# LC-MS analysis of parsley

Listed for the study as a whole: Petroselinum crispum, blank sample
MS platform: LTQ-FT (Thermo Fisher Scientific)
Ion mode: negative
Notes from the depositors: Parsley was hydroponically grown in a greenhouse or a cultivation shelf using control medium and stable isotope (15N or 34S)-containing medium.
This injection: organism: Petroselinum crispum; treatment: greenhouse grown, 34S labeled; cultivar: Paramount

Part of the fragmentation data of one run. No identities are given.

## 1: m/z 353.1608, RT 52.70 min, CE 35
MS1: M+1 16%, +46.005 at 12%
#MZ	Rel. Int.
229.9670	188
251.2001	122
282.1984	157
296.9990	143
309.3290	486
316.2499	87
334.9753	229
336.0413	383
338.0936	999
339.2428	142

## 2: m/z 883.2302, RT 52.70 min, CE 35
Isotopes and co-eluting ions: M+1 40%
#MZ	Rel. Int.
292.1927	24
367.1412	90
368.2157	53
839.3776	228
840.1568	999
865.5208	27

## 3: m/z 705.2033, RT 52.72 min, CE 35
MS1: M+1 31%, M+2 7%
#MZ	Rel. Int.
587.1788	222
605.2062	53
619.1273	57
645.2795	60
647.1550	20
661.2261	999
687.0696	464

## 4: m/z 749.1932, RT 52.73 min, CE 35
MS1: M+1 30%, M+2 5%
#MZ	Rel. Int.
523.2923	572
524.4005	999
537.3287	839
573.5754	572
600.2547	576
664.2685	668
705.3257	739
706.3644	996
731.3296	733
732.3066	898

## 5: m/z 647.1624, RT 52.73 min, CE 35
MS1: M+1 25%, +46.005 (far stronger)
#MZ	Rel. Int.
471.4204	79
545.2973	92
563.2316	33
587.2108	678
605.1535	999
629.4614	24

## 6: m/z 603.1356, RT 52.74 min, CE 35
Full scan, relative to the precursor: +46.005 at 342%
#MZ	Rel. Int.
284.9743	175
327.1821	195
399.1494	382
400.1989	257
427.2413	568
543.6483	145
559.3223	414
573.1273	157
584.5895	283
585.4258	999

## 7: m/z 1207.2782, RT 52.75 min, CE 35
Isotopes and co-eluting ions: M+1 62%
#MZ	Rel. Int.
751.2534	24
1077.3984	53
1119.1854	999
1162.7048	207
1163.3326	157

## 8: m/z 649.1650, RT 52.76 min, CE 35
#MZ	Rel. Int.
297.1042	44
298.2010	83
313.1447	999
355.1700	114
517.1649	30
588.3892	93
589.3257	93
605.3425	68
606.3636	158
607.2405	195

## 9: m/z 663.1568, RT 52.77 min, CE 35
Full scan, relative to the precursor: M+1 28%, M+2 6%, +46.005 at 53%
#MZ	Rel. Int.
563.1943	999
587.1797	330
588.3171	21
618.2660	24
631.0434	297

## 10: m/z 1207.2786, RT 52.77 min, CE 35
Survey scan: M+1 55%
#MZ	Rel. Int.
896.3522	33
1077.2606	38
1119.2581	999
1144.7120	27
1162.8362	171
1163.6648	40

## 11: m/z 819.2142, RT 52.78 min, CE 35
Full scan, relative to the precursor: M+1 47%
#MZ	Rel. Int.
285.1234	28
299.1028	25
323.1994	33
621.1954	21
623.0904	999
637.1804	24
677.2164	110
771.1083	152
783.2693	44
801.0984	208

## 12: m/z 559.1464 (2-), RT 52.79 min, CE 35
#MZ	Rel. Int.
367.1219	228
391.0531	67
506.2237	276
529.1473	66
537.2219	211
538.2807	156
707.2717	269
751.1192	999
752.2691	168
955.2034	72
